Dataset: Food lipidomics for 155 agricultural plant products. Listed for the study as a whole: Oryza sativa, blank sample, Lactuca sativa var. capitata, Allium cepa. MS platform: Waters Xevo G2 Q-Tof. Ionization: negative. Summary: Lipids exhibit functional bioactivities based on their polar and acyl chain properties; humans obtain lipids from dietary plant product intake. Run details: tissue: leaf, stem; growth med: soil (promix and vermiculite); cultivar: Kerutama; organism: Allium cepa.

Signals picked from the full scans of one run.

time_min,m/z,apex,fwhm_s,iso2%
13.99,252.999,2.9e2,2,-
13.99,303.939,2.7e2,2,-
13.99,141.869,2.6e2,1,-
13.99,256.963,2.4e2,2,-
13.99,144.885,4.7e2,1,-
14.00,221.842,5.0e2,4,-
14.00,160.842,2.5e2,5,-
14.00,136.865,3.5e2,2,-
14.00,230.768,3.1e2,2,-
14.01,320.714,4.2e2,3,-
14.02,255.828,2.5e2,2,-
14.03,184.916,2.1e2,2,-
14.05,320.718,3.3e2,3,-
14.05,212.887,3.1e2,2,-
14.05,107.024,2.8e2,2,-
14.06,253.001,1.9e2,2,-
14.08,210.950,6.4e2,5,-
14.08,232.765,3.2e2,1,-
14.09,160.841,4.8e2,2,-
14.09,168.883,2.6e2,2,-
14.09,187.864,2.9e2,1,-
14.09,123.057,2.4e2,2,-
14.11,144.882,2.3e2,2,-
14.11,199.803,1.9e2,3,-
14.11,197.811,3.1e2,8,-
14.11,206.973,2.8e2,4,-
14.12,167.878,2.1e2,2,-
14.14,182.918,4.4e2,2,-
14.14,320.720,3.8e2,1,-
14.14,136.865,6.1e2,1,-
14.14,232.767,3.0e2,2,-
14.14,137.009,4.1e2,2,-
14.15,324.709,2.3e2,2,-
14.15,228.960,1.9e2,2,-
14.16,295.046,2.1e2,3,-
14.16,210.953,4.8e2,2,-
14.17,203.943,5.3e2,2,-
14.17,221.849,3.3e2,2,-
14.18,143.868,1.9e2,2,-
14.18,174.960,2.4e2,1,-
14.19,162.839,5.2e2,1,-
14.19,134.989,2.5e2,2,-
14.19,263.887,2.2e2,2,-
14.19,136.866,3.2e2,3,-
14.19,324.715,2.8e2,2,-
14.20,178.977,3.3e2,2,-
14.20,206.973,6.1e2,2,-
14.20,341.046,3.0e2,5,-
14.20,232.764,2.3e2,5,-
14.20,106.039,2.0e2,3,-
14.21,219.843,4.1e2,3,-
14.21,221.844,3.4e2,3,-
14.21,107.024,2.0e2,3,-
14.21,125.038,1.9e2,2,-
14.22,134.869,6.8e2,3,-
14.22,180.843,6.4e2,2,-
14.22,180.922,7.3e2,3,-
14.22,142.880,5.2e2,1,-
14.23,130.039,2.1e2,3,-
14.25,144.881,2.3e2,1,-
14.25,134.864,7.3e2,3,-
14.25,320.714,3.5e2,4,-
14.25,134.036,1.9e2,2,-
14.26,125.870,2.0e2,3,-
14.26,230.764,1.9e2,2,-
14.26,261.892,2.5e2,1,-
14.27,132.867,6.7e2,4,-
14.27,320.724,3.6e2,4,-
14.28,180.920,5.2e2,2,-
14.28,182.920,5.1e2,3,-
14.29,195.808,4.1e2,3,-
14.29,134.037,2.4e2,2,-
14.29,125.876,2.3e2,2,-
14.31,303.939,3.0e2,2,-
14.31,142.881,2.9e2,2,-
14.31,255.819,2.4e2,2,-
14.32,166.907,1.9e2,3,-
14.33,221.839,5.6e2,2,-
14.33,210.951,5.4e2,2,-
14.33,320.716,4.7e2,4,-
14.34,182.918,3.9e2,1,-
14.34,278.735,2.6e2,3,-
14.34,107.025,2.3e2,2,-
14.34,144.877,3.3e2,2,-
14.35,182.954,2.4e2,2,-
14.35,137.009,2.0e2,4,-
14.35,174.955,2.8e2,5,-
14.35,100.930,2.7e2,1,-
14.36,132.872,4.8e2,2,-
14.36,221.845,4.1e2,2,-
14.36,182.921,3.6e2,1,-
14.36,162.840,3.3e2,2,-
14.37,136.866,2.9e2,1,-
14.37,180.841,8.2e2,10,-
14.37,180.922,5.5e2,6,-
14.37,278.741,2.9e2,3,-
14.38,182.835,2.4e2,1,-
14.39,178.976,4.3e2,3,-
14.39,256.963,2.6e2,2,-
14.39,219.849,4.8e2,2,-
14.40,132.868,6.6e2,9,-
14.40,320.716,4.2e2,4,-
14.40,125.874,3.7e2,2,-
14.40,137.013,2.5e2,2,-
14.41,276.741,3.1e2,2,-
14.41,195.809,2.2e2,2,-
14.43,160.839,4.4e2,2,-
14.43,162.842,3.3e2,3,-
14.43,195.813,2.7e2,3,-
14.43,261.893,2.5e2,2,-
14.43,299.002,2.4e2,2,-
14.43,112.990,2.1e2,3,-
14.43,197.813,2.0e2,3,-
14.43,182.922,5.0e2,1,-
14.45,178.980,3.9e2,3,-
14.46,322.715,4.1e2,6,-
14.46,182.917,2.2e2,2,-
14.48,276.734,3.1e2,1,-
14.48,219.848,4.8e2,3,-
